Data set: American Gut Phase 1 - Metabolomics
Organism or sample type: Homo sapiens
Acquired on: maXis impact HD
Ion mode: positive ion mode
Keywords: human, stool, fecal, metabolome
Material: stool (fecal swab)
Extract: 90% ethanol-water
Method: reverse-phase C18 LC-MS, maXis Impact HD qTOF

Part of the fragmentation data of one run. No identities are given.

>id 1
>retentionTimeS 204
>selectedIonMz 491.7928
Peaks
pk 133.085 100.0
pk 483.279 79.8
pk 89.059 76.7
pk 188.104 47.9
pk 177.111 46.9
pk 210.115 29.8
pk 483.781 29.5
pk 480.805 27.5
pk 232.130 24.7
pk 254.142 24.5
pk 276.155 23.3
pk 166.090 22.7
pk 221.138 21.8
pk 481.304 17.3

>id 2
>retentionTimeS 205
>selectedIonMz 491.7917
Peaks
pk 133.085 100.0
pk 89.060 72.0
pk 483.285 60.7
pk 177.109 55.2
pk 483.779 51.5
pk 166.090 51.4
pk 188.104 49.9
pk 210.115 39.7
pk 254.139 28.3
pk 276.156 24.2
pk 480.803 24.2
pk 144.075 23.9
pk 232.128 22.0
pk 484.290 21.7

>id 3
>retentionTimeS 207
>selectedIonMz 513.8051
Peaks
pk 133.085 100.0
pk 89.059 96.9
pk 505.295 65.6
pk 513.808 42.8
pk 177.111 41.8
pk 188.104 37.8
pk 144.077 27.4
pk 505.797 26.6
pk 210.116 26.2
pk 232.130 25.8
pk 494.301 23.9
pk 166.090 23.8
pk 276.159 21.2
pk 221.135 15.3

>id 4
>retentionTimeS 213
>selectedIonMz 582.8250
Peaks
pk 582.827 100.0
pk 579.842 33.0
pk 580.353 23.7
pk 133.084 21.0
pk 89.059 18.6
pk 580.847 17.5
pk 572.331 16.8
pk 571.334 16.5
pk 188.102 12.9
pk 144.077 11.3
pk 276.156 10.4
pk 571.834 9.6
pk 177.112 9.1
pk 579.314 9.1

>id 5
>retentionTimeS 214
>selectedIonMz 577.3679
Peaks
pk 89.059 100.0
pk 133.084 74.7
pk 571.332 70.3
pk 568.853 58.5
pk 571.838 43.8
pk 577.366 41.7
pk 575.316 32.5
pk 177.111 30.4
pk 569.354 28.6
pk 166.088 27.1
pk 144.076 25.7
pk 210.116 22.6
pk 276.158 22.6
pk 221.136 21.5

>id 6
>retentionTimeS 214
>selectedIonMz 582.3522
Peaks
pk 133.085 100.0
pk 89.059 92.5
pk 177.112 78.1
pk 221.138 49.1
pk 199.125 41.7
pk 579.845 38.3
pk 580.348 31.5
pk 571.329 28.3
pk 571.836 25.0
pk 265.164 23.6
pk 155.097 20.8
pk 243.150 19.5
pk 210.115 14.2
pk 87.042 13.9

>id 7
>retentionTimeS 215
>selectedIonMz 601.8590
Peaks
pk 601.858 100.0
pk 89.060 67.9
pk 593.347 67.3
pk 133.085 49.0
pk 593.853 27.5
pk 177.114 24.3
pk 221.137 20.0
pk 590.869 15.8
pk 232.128 14.4
pk 594.848 14.2
pk 276.155 13.9
pk 166.090 12.6
pk 591.373 12.2
pk 594.351 11.5

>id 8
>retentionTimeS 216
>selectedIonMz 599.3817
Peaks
pk 89.059 100.0
pk 133.085 96.1
pk 593.345 83.6
pk 590.868 67.2
pk 144.076 48.7
pk 591.372 37.4
pk 597.328 36.5
pk 593.853 35.8
pk 177.110 34.6
pk 599.378 31.0
pk 166.090 28.6
pk 221.146 26.8
pk 254.141 22.9
pk 232.128 21.0

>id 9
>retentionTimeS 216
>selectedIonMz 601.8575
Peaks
pk 89.059 100.0
pk 133.085 94.0
pk 177.113 81.0
pk 601.860 68.9
pk 593.359 28.8
pk 87.046 26.3
pk 199.125 25.0
pk 221.138 22.9
pk 265.163 22.7
pk 243.150 19.5
pk 593.846 18.8
pk 590.882 17.2
pk 309.188 16.9
pk 102.068 14.7

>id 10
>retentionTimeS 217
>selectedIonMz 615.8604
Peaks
pk 133.084 100.0
pk 89.059 89.9
pk 177.111 45.6
pk 221.142 24.9
pk 210.118 19.1
pk 243.152 16.2
pk 188.104 15.0
pk 254.141 14.5
pk 613.385 14.1
pk 245.937 11.3
pk 232.128 11.2
pk 276.157 11.2
pk 612.885 9.6
pk 283.175 9.3

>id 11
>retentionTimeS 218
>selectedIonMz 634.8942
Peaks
pk 133.084 100.0
pk 89.059 97.7
pk 177.112 53.7
pk 633.342 35.3
pk 155.100 21.6
pk 243.155 20.7
pk 188.101 19.8
pk 199.123 18.7
pk 254.141 14.9
pk 276.156 14.2
pk 210.115 14.1
pk 166.088 13.2
pk 221.134 12.5
pk 117.089 12.0

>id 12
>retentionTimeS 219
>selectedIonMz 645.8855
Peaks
pk 645.888 100.0
pk 89.060 97.7
pk 133.085 92.6
pk 637.372 65.6
pk 643.409 41.0
pk 643.906 39.7
pk 637.874 34.1
pk 634.894 23.3
pk 177.109 23.1
pk 232.126 19.7
pk 166.091 19.3
pk 221.138 19.3
pk 155.097 19.0
pk 635.397 15.4

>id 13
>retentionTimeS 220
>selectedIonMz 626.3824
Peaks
pk 623.033 100.0
pk 624.033 29.4
pk 133.085 14.2
pk 177.111 13.7
pk 89.060 13.4
pk 221.137 9.3
pk 265.163 4.6
pk 622.029 4.6
pk 243.151 4.2

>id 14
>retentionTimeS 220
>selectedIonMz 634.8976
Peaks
pk 89.059 100.0
pk 133.085 73.2
pk 177.112 49.1
pk 166.088 37.1
pk 634.896 33.7
pk 199.123 22.5
pk 232.129 19.6
pk 210.123 17.5
pk 265.164 16.7
pk 254.140 15.9
pk 243.151 15.1
pk 222.132 12.7
pk 633.345 12.5
pk 102.066 11.4

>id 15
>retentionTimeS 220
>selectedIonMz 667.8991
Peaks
pk 667.896 100.0
pk 177.111 62.0
pk 89.059 44.3
pk 665.421 41.9
pk 221.140 34.1
pk 665.920 31.5
pk 659.891 29.4
pk 133.084 28.1
pk 659.377 25.7
pk 144.074 25.3
pk 656.909 24.6
pk 254.147 19.4
pk 232.128 13.2
pk 648.396 11.0

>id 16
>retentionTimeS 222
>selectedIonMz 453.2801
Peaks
pk 133.085 100.0
pk 89.060 62.4
pk 177.113 39.9
pk 87.045 30.6
pk 210.117 29.7
pk 102.067 28.1
pk 166.089 25.9
pk 155.099 18.9
pk 80.055 18.7
pk 164.103 16.2
pk 199.122 16.2
pk 221.143 13.3
pk 144.076 13.1
pk 237.012 13.1

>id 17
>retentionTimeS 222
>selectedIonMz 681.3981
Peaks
pk 133.084 100.0
pk 89.060 67.7
pk 177.111 46.3
pk 221.138 41.2
pk 681.401 39.8
pk 254.140 33.8
pk 210.113 28.2
pk 232.129 25.8
pk 678.920 22.0
pk 131.072 19.0
pk 144.073 18.4
pk 102.071 18.1
pk 166.088 16.0
pk 117.088 14.0

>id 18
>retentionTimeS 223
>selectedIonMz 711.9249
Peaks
pk 711.922 100.0
pk 709.453 65.2
pk 133.085 52.6
pk 89.060 41.8
pk 709.948 27.2
pk 177.110 21.8
pk 703.407 20.4
pk 701.439 20.2
pk 703.922 20.0
pk 144.073 19.3
pk 166.091 14.1
pk 700.946 12.4
pk 221.144 10.8
pk 284.147 10.8

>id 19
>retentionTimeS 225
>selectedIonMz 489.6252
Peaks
pk 89.060 100.0
pk 133.084 73.5
pk 177.111 61.0
pk 166.088 48.6
pk 144.076 30.4
pk 210.114 28.8
pk 188.102 25.5
pk 221.136 24.9
pk 232.128 23.4
pk 243.151 16.9
pk 199.130 15.1
pk 298.173 14.8
pk 134.089 13.0
pk 289.097 12.7

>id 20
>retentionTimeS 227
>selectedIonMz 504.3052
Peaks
pk 89.060 100.0
pk 133.085 81.7
pk 177.114 52.6
pk 155.101 36.6
pk 166.085 35.4
pk 144.079 28.5
pk 221.135 25.8
pk 190.117 23.3
pk 232.127 22.4
pk 175.098 20.8
pk 146.099 19.9
pk 287.836 19.7
pk 243.149 15.8
pk 168.109 11.4

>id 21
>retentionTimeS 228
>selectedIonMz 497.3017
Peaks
pk 177.112 100.0
pk 215.128 96.1
pk 133.084 77.7
pk 89.060 74.1
pk 479.284 42.7
pk 102.067 33.0
pk 155.099 28.5
pk 221.138 24.0
pk 216.132 21.7
pk 416.353 21.0
pk 259.157 18.8
pk 164.106 18.1
pk 221.105 14.2
pk 409.249 13.6

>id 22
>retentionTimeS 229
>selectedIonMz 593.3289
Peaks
pk 343.166 100.0
pk 593.335 69.3
pk 591.316 58.9
pk 344.172 54.2
pk 345.178 12.1
pk 469.254 10.6
pk 211.119 9.6
pk 466.231 7.2
pk 468.247 7.2
pk 467.239 6.5
pk 346.175 6.3
pk 166.084 5.5
pk 212.132 5.0
pk 177.109 4.9

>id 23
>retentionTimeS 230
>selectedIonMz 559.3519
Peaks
pk 215.127 100.0
pk 541.323 18.8
pk 523.311 17.9
pk 557.310 16.4
pk 259.152 15.3
pk 133.084 13.4
pk 559.360 10.9
pk 216.129 9.1
pk 557.643 8.8
pk 197.118 7.7
pk 177.110 6.9
pk 524.304 6.7
pk 347.208 6.6
pk 89.060 6.2

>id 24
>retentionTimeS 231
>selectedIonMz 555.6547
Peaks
pk 133.084 100.0
pk 215.127 75.1
pk 89.059 69.8
pk 177.111 45.3
pk 199.126 30.0
pk 155.101 23.9
pk 232.128 17.1
pk 188.105 15.9
pk 144.074 14.9
pk 221.135 14.9
pk 391.235 14.5
pk 210.115 14.3
pk 252.166 13.7
pk 541.324 13.1

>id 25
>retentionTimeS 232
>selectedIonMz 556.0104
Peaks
pk 89.059 100.0
pk 215.126 68.3
pk 221.137 59.1
pk 177.110 58.2
pk 133.087 55.9
pk 232.130 40.8
pk 210.118 38.6
pk 144.079 22.9
pk 222.137 19.6
pk 168.105 14.7
pk 393.739 14.1
pk 548.667 14.1
pk 553.937 13.7
pk 122.066 13.4

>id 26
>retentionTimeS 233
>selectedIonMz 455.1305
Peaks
pk 455.128 100.0
pk 412.143 12.0
pk 115.960 11.3
pk 120.080 11.3
pk 442.219 11.3
pk 235.796 11.0
pk 374.031 10.7
pk 383.043 10.3
pk 411.017 10.3
pk 139.070 10.0
pk 347.192 10.0
pk 453.308 10.0
pk 358.174 9.6
pk 363.262 9.6

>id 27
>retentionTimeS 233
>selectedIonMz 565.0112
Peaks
pk 133.084 100.0
pk 177.111 82.8
pk 89.060 73.3
pk 221.137 30.3
pk 155.097 24.3
pk 199.125 23.9
pk 168.111 22.2
pk 124.080 18.9
pk 184.959 11.6
pk 131.069 10.8
pk 243.151 10.5
pk 380.918 10.3
pk 562.191 10.3
pk 251.141 10.1

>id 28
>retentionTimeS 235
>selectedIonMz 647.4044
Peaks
pk 215.127 100.0
pk 647.404 21.8
pk 259.155 18.3
pk 216.132 12.5
pk 133.084 9.7
pk 89.059 8.7
pk 611.362 8.6
pk 303.181 7.7
pk 612.370 7.1
pk 629.372 6.7
pk 630.376 5.9
pk 347.207 5.6
pk 125.092 5.2
pk 644.017 4.6

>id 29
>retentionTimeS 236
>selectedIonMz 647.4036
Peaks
pk 215.127 100.0
pk 647.407 33.7
pk 259.154 32.1
pk 629.380 14.3
pk 303.187 14.1
pk 133.086 11.5
pk 611.382 10.0
pk 347.209 9.9
pk 216.132 9.5
pk 89.061 8.5
pk 260.158 6.6
pk 197.119 5.0
pk 630.387 5.0
pk 644.021 4.7

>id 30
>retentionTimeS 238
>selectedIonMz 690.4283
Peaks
pk 215.128 100.0
pk 690.432 94.6
pk 303.182 21.0
pk 133.085 19.0
pk 673.402 12.3
pk 259.156 7.0
pk 303.093 6.5
pk 674.405 6.5
pk 221.143 6.4
pk 391.228 5.8
pk 461.276 5.8
pk 635.888 5.8
pk 656.395 5.8
pk 216.127 5.6

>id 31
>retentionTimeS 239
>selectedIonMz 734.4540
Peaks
pk 734.458 100.0
pk 215.127 55.4
pk 717.423 13.3
pk 216.130 13.1
pk 303.177 10.6
pk 259.150 9.3
pk 133.085 9.0
pk 89.060 6.6
pk 304.184 5.4
pk 718.443 3.4
pk 699.404 3.3
pk 211.134 3.0
pk 449.138 2.8
pk 719.448 2.6

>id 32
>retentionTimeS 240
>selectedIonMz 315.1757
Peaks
pk 315.178 100.0
pk 229.133 14.9
pk 226.128 12.6
pk 313.202 11.7
pk 132.996 10.4
pk 269.038 9.7
pk 296.870 9.4
pk 211.101 9.1
pk 130.071 8.7
pk 201.139 8.7
pk 169.087 8.1
pk 279.229 8.1
pk 289.157 8.1
pk 197.091 7.8

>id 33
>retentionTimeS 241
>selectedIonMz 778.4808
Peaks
pk 778.484 100.0
pk 215.124 78.3
pk 259.154 27.5
pk 347.207 13.0
pk 216.131 10.5
pk 761.449 9.9
pk 303.181 9.2
pk 241.141 6.6
pk 133.084 6.1
pk 762.450 5.8
pk 762.483 5.5
pk 121.051 4.9
pk 329.195 4.2
pk 745.463 4.2

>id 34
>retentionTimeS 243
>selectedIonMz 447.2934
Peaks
pk 447.294 100.0
pk 428.314 11.7
pk 149.023 7.1
pk 430.330 6.3
pk 237.074 4.1
pk 445.253 3.8
pk 137.061 3.2
pk 445.280 3.2
pk 429.319 3.1
pk 177.109 3.1
pk 393.106 3.0
pk 142.932 2.8
pk 160.097 2.6
pk 169.126 2.6

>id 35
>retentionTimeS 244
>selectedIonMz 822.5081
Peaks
pk 822.512 100.0
pk 215.127 72.9
pk 89.058 19.0
pk 216.132 14.2
pk 87.045 13.0
pk 241.146 12.3
pk 339.100 12.0
pk 805.509 11.7
pk 133.086 10.2
pk 591.844 10.2
pk 304.153 9.9
pk 315.135 9.9
pk 373.192 9.9
pk 741.729 9.9

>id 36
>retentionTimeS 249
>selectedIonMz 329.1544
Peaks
pk 329.157 100.0
pk 133.066 16.1
pk 107.083 10.4
pk 259.082 10.2
pk 327.271 9.6
pk 119.020 9.0
pk 133.082 9.0
pk 322.889 8.4
pk 98.101 8.1
pk 171.114 8.1
pk 189.046 8.1
pk 251.996 7.8
pk 292.965 7.5
pk 301.170 7.5

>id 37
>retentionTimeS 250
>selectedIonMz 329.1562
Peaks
pk 329.156 100.0
pk 133.065 10.9
pk 327.228 9.8
pk 283.151 9.6
pk 143.086 7.6
pk 281.137 7.0
pk 131.068 6.5
pk 185.018 6.3
pk 327.159 6.3
pk 147.080 6.1
pk 295.227 6.1
pk 137.058 5.9
pk 166.121 5.9
pk 181.030 5.9

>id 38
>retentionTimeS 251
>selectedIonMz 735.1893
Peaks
pk 735.200 100.0
pk 149.023 23.4
pk 237.076 19.5
pk 305.182 13.5
pk 591.296 12.9
pk 177.112 11.6
pk 153.132 10.6
pk 200.137 10.6
pk 221.134 10.2
pk 343.145 10.2
pk 233.068 9.9
pk 291.093 9.9
pk 211.041 9.6
pk 238.083 9.6

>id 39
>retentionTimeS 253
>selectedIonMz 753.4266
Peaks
pk 753.420 100.0
pk 750.466 30.2
pk 749.423 16.7
pk 443.226 15.5
pk 669.427 13.5
pk 551.289 12.6
pk 734.062 12.6
pk 287.019 11.7
pk 427.779 11.1
pk 662.226 10.6
pk 519.318 9.7
pk 718.628 9.4
pk 522.020 9.1
pk 206.089 8.8

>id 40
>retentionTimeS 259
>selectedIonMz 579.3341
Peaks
pk 579.337 100.0
pk 133.085 5.0
pk 275.117 4.6
pk 417.174 4.6
pk 507.001 4.6
pk 199.120 4.5
pk 277.106 4.5
pk 439.342 4.5
pk 561.153 4.4
pk 89.058 4.0
pk 221.135 4.0
pk 293.156 4.0
pk 460.267 4.0
pk 521.198 4.0

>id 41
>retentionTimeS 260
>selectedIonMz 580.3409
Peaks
pk 580.342 100.0
pk 287.173 8.3
pk 89.061 7.7
pk 463.253 6.7
pk 538.020 6.2
pk 339.172 5.7
pk 520.837 5.7
pk 577.267 5.7
pk 230.182 5.6
pk 311.195 5.6
pk 452.295 5.6
pk 571.978 5.4
pk 578.429 5.4
pk 214.069 5.2

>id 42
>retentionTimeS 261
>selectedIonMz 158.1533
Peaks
pk 158.152 100.0
pk 102.093 20.7
pk 88.951 5.1
pk 102.968 4.9

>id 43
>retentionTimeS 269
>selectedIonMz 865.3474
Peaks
pk 865.339 100.0
pk 861.404 15.7
pk 863.443 14.7
pk 430.125 10.0
pk 242.280 9.5
pk 766.295 9.5
pk 272.154 9.2
pk 844.357 9.2
pk 636.877 9.0
pk 837.426 8.2
pk 396.968 7.7
pk 758.078 7.7
pk 370.137 7.5
pk 471.286 7.5

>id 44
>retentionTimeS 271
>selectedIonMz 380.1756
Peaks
pk 149.058 100.0
pk 150.063 38.3
pk 361.280 23.7
pk 162.096 12.1
pk 105.030 11.1
pk 380.181 10.3
pk 214.201 10.1
pk 245.190 10.1
pk 181.118 8.3
pk 233.076 8.1
pk 145.087 7.8
pk 140.996 7.6
pk 78.967 7.3
pk 136.080 7.3

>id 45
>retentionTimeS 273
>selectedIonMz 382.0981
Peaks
pk 149.058 100.0
pk 382.094 51.5
pk 150.061 14.8
pk 159.005 14.0
pk 187.010 9.8
pk 290.219 9.5
pk 193.051 8.7
pk 203.181 8.4
pk 178.133 8.2
pk 87.045 7.9
pk 155.085 7.9
pk 212.207 7.9
pk 259.136 7.9
pk 260.128 7.9

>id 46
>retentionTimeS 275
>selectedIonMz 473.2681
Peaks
pk 473.271 100.0
pk 173.130 10.2
pk 270.130 10.2
pk 262.056 9.2
pk 430.341 9.2
pk 367.018 8.0
pk 436.473 8.0
pk 309.687 7.8
pk 426.008 7.6
pk 440.523 6.6
pk 207.137 6.4
pk 431.177 6.4
pk 101.071 6.1
pk 133.097 6.1

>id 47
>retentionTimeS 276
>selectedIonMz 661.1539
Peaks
pk 661.156 100.0
pk 193.051 57.9
pk 237.074 54.6
pk 149.023 21.5
pk 238.074 13.4
pk 181.034 10.5
pk 194.055 9.6
pk 103.039 8.9
pk 398.246 8.9
pk 164.098 8.4
pk 424.317 8.4
pk 113.058 8.0
pk 117.067 8.0
pk 483.813 7.7

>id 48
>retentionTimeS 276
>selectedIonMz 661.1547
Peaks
pk 661.150 100.0
pk 237.074 54.1
pk 193.048 41.3
pk 149.024 13.3
pk 147.068 9.4
pk 655.888 7.6
pk 194.056 7.4
pk 133.084 6.2
pk 658.374 5.7
pk 243.149 5.6
pk 335.101 5.6
pk 395.227 5.6
pk 387.212 5.4
pk 657.436 5.4

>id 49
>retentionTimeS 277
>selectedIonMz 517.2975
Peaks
pk 517.299 100.0
pk 253.091 16.6
pk 171.141 11.1
pk 469.190 10.8
pk 305.154 9.9
pk 324.205 9.6
pk 97.031 9.3
pk 381.248 9.3
pk 493.904 9.3
pk 216.133 9.0
pk 248.085 8.4
pk 388.119 8.1
pk 389.127 8.1
pk 122.102 7.8

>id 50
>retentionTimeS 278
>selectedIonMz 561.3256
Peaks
pk 561.326 100.0
pk 271.894 9.9
pk 558.283 8.9
pk 559.378 8.7
pk 81.069 6.7
pk 221.141 6.7
pk 176.110 6.2
pk 289.972 6.0
pk 558.397 6.0
pk 166.087 5.9
pk 369.152 5.9
pk 131.089 5.7
pk 426.720 5.5
pk 149.063 5.0

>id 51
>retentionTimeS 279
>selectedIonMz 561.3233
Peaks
pk 561.325 100.0
pk 558.421 12.3
pk 541.402 11.1
pk 559.322 7.7
pk 559.273 5.3
pk 366.848 5.2
pk 159.011 4.7
pk 215.114 4.4
pk 498.240 4.2
pk 175.137 4.0
pk 355.249 4.0
pk 349.251 3.9
pk 545.407 3.9
pk 422.281 3.7

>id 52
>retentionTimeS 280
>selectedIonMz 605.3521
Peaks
pk 605.351 100.0
pk 177.874 5.2
pk 175.127 4.6
pk 474.046 4.5
pk 602.416 4.5
pk 163.058 4.3
pk 213.094 4.1
pk 458.232 4.1
pk 527.272 4.1
pk 540.012 4.1
pk 226.190 4.0
pk 181.005 3.8
pk 430.182 3.7
pk 102.056 3.6

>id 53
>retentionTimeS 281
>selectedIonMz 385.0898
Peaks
pk 237.077 100.0
pk 149.023 35.1
pk 193.046 33.7
pk 383.198 18.2
pk 238.087 12.7
pk 265.186 12.4
pk 365.313 12.4
pk 383.106 11.0
pk 194.046 10.5
pk 251.081 9.9
pk 368.179 9.7
pk 150.024 9.1
pk 146.109 8.8
pk 167.038 8.8

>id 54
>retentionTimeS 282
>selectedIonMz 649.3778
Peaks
pk 649.376 100.0
pk 647.167 41.7
pk 149.057 31.7
pk 201.099 11.7
pk 103.033 11.1
pk 193.122 10.6
pk 283.249 10.3
pk 133.086 9.7
pk 455.242 8.8
pk 237.082 8.5
pk 375.195 8.5
pk 443.987 8.5
pk 623.021 8.5
pk 409.251 7.9

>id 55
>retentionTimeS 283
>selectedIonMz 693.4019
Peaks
pk 693.402 100.0
pk 279.036 10.1
pk 509.021 10.1
pk 239.164 8.9
pk 607.363 8.2
pk 125.033 7.7
pk 317.109 7.7
pk 537.354 7.5
pk 468.003 7.2
pk 615.297 7.2
pk 397.074 6.8
pk 514.720 6.8
pk 377.256 6.5
pk 423.081 6.5

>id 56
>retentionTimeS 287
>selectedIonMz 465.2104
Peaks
pk 465.217 100.0
pk 430.292 18.8
pk 95.084 17.9
pk 406.196 15.9
pk 405.185 13.6
pk 159.111 12.1
pk 205.084 11.3
pk 252.052 11.0
pk 423.349 10.7
pk 446.288 10.7
pk 180.015 10.4
pk 129.076 10.1
pk 216.195 9.5
pk 225.170 9.5

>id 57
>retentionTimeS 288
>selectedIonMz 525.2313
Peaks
pk 525.234 100.0
pk 466.215 14.5
pk 241.173 13.9
pk 95.044 13.5
pk 363.169 13.5
pk 516.848 13.5
pk 405.187 13.2
pk 326.199 12.8
pk 345.163 12.8
pk 494.210 12.8
pk 344.191 12.5
pk 465.217 12.5
pk 361.195 12.2
pk 115.074 11.8

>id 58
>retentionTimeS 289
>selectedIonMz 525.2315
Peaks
pk 525.232 100.0
pk 523.348 19.5
pk 467.215 14.8
pk 459.157 14.5
pk 225.189 14.2
pk 238.176 13.4
pk 489.336 13.4
pk 295.727 13.1
pk 465.204 13.1
pk 329.245 12.2
pk 466.236 12.2
pk 241.178 11.9
pk 345.171 11.6
pk 407.249 11.3

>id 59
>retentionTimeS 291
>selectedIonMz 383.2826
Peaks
pk 171.137 100.0
pk 365.251 13.3
pk 172.140 12.5

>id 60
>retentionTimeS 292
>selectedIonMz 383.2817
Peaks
pk 171.137 100.0
pk 172.141 10.9
pk 365.252 9.7

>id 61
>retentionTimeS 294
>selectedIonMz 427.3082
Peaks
pk 171.137 100.0
pk 409.279 15.6
pk 172.142 11.1
pk 410.287 4.6

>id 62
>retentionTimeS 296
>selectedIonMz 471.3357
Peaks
pk 171.137 100.0
pk 453.305 13.5
pk 172.139 10.4
pk 454.308 5.0
pk 89.060 4.1

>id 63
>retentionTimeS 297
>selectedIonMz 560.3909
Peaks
pk 171.137 100.0
pk 558.385 42.5
pk 541.358 21.3
pk 172.141 11.7
pk 133.085 6.7
pk 542.361 6.0
pk 89.059 5.3

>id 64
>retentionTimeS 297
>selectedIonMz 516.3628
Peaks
pk 171.137 100.0
pk 514.358 24.0
pk 497.333 20.2
pk 172.140 10.1
pk 498.335 4.7
pk 89.060 4.3

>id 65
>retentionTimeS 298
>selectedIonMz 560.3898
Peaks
pk 171.137 100.0
pk 558.385 40.7
pk 541.358 20.2
pk 172.140 12.1
pk 89.059 5.2
pk 542.362 5.1
pk 133.086 4.5

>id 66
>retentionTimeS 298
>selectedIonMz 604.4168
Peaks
pk 171.137 100.0
pk 602.411 46.3
pk 585.384 14.4
pk 172.141 10.5
pk 133.085 7.2
pk 89.060 5.6
pk 586.388 4.8

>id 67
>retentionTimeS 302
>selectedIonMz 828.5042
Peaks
pk 828.503 100.0
pk 171.136 4.6
pk 824.560 3.9
pk 172.142 3.9
pk 825.573 2.7
pk 173.142 2.4
pk 133.086 2.2
pk 825.350 1.6
pk 802.414 1.6
pk 517.311 1.5
pk 683.383 1.4
pk 811.737 1.4
pk 411.123 1.4
pk 825.519 1.3

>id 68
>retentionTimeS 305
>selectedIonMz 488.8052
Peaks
pk 171.137 100.0
pk 172.142 17.9
pk 215.128 16.9
pk 275.206 12.6
pk 249.182 11.4
pk 391.283 11.1
pk 95.083 8.7
pk 327.133 8.7
pk 473.142 8.7
pk 118.087 8.5
pk 467.708 8.5
pk 259.204 8.2
pk 367.250 8.0
pk 421.135 7.5

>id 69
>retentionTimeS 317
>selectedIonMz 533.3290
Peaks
pk 533.332 100.0
pk 228.201 14.8
pk 531.309 12.8
pk 87.042 11.7
pk 531.334 11.1
pk 314.787 10.1
pk 155.067 8.7
pk 530.308 8.5
pk 419.212 7.5
pk 388.260 7.3
pk 405.158 7.3
pk 485.125 7.3
pk 177.160 6.9
pk 283.174 6.9

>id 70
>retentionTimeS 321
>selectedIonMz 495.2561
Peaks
pk 495.259 100.0
pk 435.236 45.5
pk 375.215 31.2
pk 437.215 29.1
pk 133.098 22.6
pk 436.242 15.8
pk 175.148 15.4
pk 315.188 11.7
pk 119.087 10.7
pk 87.047 10.3
pk 423.167 10.3
pk 130.081 9.8
pk 329.787 9.6
pk 378.206 9.6

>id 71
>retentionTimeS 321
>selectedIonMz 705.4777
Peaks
pk 357.280 100.0
pk 358.280 22.6
pk 375.290 11.2
pk 339.263 7.0
pk 703.423 7.0
pk 247.165 5.0
pk 702.474 4.6
pk 301.222 4.3
pk 133.100 4.2
pk 359.280 4.2
pk 295.175 4.0

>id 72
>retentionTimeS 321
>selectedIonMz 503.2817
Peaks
pk 503.285 100.0
pk 247.166 20.2
pk 159.121 17.3
pk 89.057 16.1
pk 119.085 15.5
pk 501.279 13.2
pk 223.147 12.0
pk 419.212 12.0
pk 206.857 11.7
pk 326.211 11.7
pk 339.282 11.7
pk 427.247 10.7
pk 93.073 10.4
pk 188.150 10.1

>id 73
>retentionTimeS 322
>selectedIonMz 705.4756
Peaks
pk 357.279 100.0
pk 358.281 27.8
pk 355.262 22.8
pk 373.274 22.3
pk 356.267 10.3
pk 339.270 8.4
pk 374.273 7.6
pk 375.292 6.9
pk 175.146 6.2
pk 181.121 4.3
pk 275.200 4.1

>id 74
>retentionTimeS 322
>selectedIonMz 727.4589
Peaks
pk 415.282 100.0
pk 413.265 69.3
pk 416.283 23.3
pk 433.292 22.4
pk 414.272 13.6
pk 357.271 8.7
pk 725.340 8.0
pk 724.420 7.8
pk 723.419 7.4
pk 417.282 7.3
pk 725.430 6.9
pk 411.197 6.2
pk 323.252 6.1
pk 434.303 6.1

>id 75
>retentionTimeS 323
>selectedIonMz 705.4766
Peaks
pk 355.262 100.0
pk 373.272 90.4
pk 357.278 70.9
pk 374.278 29.7
pk 337.252 27.5
pk 356.267 26.2
pk 358.283 11.9
pk 338.261 7.2
pk 375.282 6.6
pk 195.138 6.1
pk 225.164 6.1
pk 213.163 5.9
pk 175.147 5.6
pk 133.100 5.3

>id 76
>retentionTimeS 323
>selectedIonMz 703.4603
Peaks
pk 373.271 100.0
pk 355.261 99.3
pk 357.277 36.6
pk 356.265 32.7
pk 337.253 28.9
pk 374.277 21.8
pk 171.136 15.6
pk 338.258 8.6
pk 269.207 8.5
pk 646.314 8.5
pk 173.130 7.2
pk 185.130 7.2
pk 358.281 6.6
pk 345.198 6.5

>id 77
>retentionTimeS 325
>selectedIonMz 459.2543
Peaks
pk 459.259 100.0
pk 161.133 12.3
pk 457.365 11.8
pk 457.278 9.6
pk 389.191 9.1
pk 352.133 8.6
pk 114.134 8.1
pk 338.218 7.6
pk 439.165 7.6
pk 444.165 7.4
pk 340.293 6.9
pk 171.141 6.1
pk 202.035 6.1
pk 322.234 6.1

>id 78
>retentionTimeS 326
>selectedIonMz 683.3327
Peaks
pk 357.147 100.0
pk 683.325 29.9
pk 371.160 28.3
pk 372.173 22.7
pk 133.085 21.7
pk 681.309 20.4
pk 358.147 20.1
pk 375.159 18.6
pk 681.249 17.0
pk 159.122 14.4
pk 359.146 13.9
pk 335.159 11.1
pk 371.225 11.1
pk 681.360 11.1

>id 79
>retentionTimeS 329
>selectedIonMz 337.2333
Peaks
pk 337.236 100.0
pk 171.137 12.4
pk 193.121 10.3
pk 324.109 8.6
pk 101.060 6.5
pk 235.110 5.9
pk 275.174 5.7
pk 195.014 5.1

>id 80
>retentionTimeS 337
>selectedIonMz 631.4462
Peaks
pk 199.169 100.0
pk 631.446 15.8
pk 200.172 13.5
pk 613.416 11.4
pk 133.084 5.6
pk 89.060 4.9
pk 614.419 4.6

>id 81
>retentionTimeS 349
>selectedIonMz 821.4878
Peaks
pk 821.487 100.0
pk 215.126 9.3
pk 817.525 8.1
pk 171.134 5.9
pk 172.141 5.6
pk 819.564 5.2
pk 819.499 5.0
pk 818.535 4.5
pk 519.321 3.2
pk 227.198 3.1
pk 459.273 3.0
pk 819.977 3.0
pk 151.114 2.9
pk 759.364 2.8

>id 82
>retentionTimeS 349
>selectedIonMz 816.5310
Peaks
pk 171.137 100.0
pk 816.532 98.5
pk 215.127 58.2
pk 757.416 21.0
pk 169.100 17.4
pk 172.143 16.1
pk 259.153 14.8
pk 281.251 13.8
pk 216.132 12.2
pk 303.182 11.6
pk 519.290 11.1
pk 177.113 10.9
pk 297.246 10.2
pk 517.349 9.4

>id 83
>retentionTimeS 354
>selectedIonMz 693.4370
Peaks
pk 693.439 100.0
pk 690.448 17.5
pk 691.452 15.2
pk 689.441 6.3
pk 255.214 5.1
pk 457.262 4.4
pk 177.115 4.3
pk 636.349 3.8
pk 555.316 3.5
pk 170.104 3.2
pk 173.134 3.2
pk 579.387 3.2
pk 313.251 3.1
pk 213.183 2.9

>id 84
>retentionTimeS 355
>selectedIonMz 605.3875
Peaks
pk 605.391 100.0
pk 603.412 30.4
pk 229.198 12.5
pk 529.297 8.6
pk 159.113 7.9
pk 602.383 6.9
pk 349.235 6.8
pk 147.116 6.0
pk 289.210 5.9
pk 549.303 5.3
pk 602.424 4.6
pk 131.086 3.5
pk 214.185 3.4
pk 409.254 3.4

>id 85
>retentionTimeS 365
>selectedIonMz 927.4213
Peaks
pk 927.426 100.0
pk 925.447 22.0
pk 867.405 16.4
pk 305.224 8.7
pk 807.365 8.5
pk 925.574 7.1
pk 133.103 5.8
pk 868.395 5.5
pk 923.489 5.0
pk 924.424 4.4
pk 365.246 4.3
pk 923.562 3.8
pk 131.068 3.7
pk 747.359 3.7

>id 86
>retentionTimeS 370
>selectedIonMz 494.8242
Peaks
pk 227.199 100.0
pk 89.059 17.8
pk 228.203 15.2
pk 133.084 10.8
pk 177.112 8.0
pk 221.137 5.0

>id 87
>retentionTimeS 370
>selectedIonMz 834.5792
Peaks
pk 227.200 100.0
pk 834.581 58.1
pk 228.204 14.2
pk 133.085 8.7
pk 89.059 6.5

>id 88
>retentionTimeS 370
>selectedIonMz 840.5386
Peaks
pk 840.539 100.0
pk 838.008 3.5
pk 837.502 3.3
pk 227.199 2.5
pk 836.591 2.2
pk 228.202 2.0
pk 639.358 2.0
pk 838.506 1.7

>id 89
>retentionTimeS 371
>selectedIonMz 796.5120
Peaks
pk 796.512 100.0
pk 793.980 2.9
pk 595.332 2.8
pk 793.479 2.6
pk 227.199 2.3
pk 792.561 2.0
pk 228.202 1.4
pk 794.481 1.3

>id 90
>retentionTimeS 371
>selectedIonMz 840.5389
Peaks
pk 840.538 100.0
pk 227.200 3.8
pk 639.355 3.4
pk 228.203 2.4
pk 836.591 2.0
pk 838.005 1.6
pk 837.505 1.2

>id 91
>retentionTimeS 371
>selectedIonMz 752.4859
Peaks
pk 752.486 100.0
pk 749.452 3.0
pk 551.304 2.8
pk 749.952 2.3
pk 227.200 1.9
pk 133.085 1.6
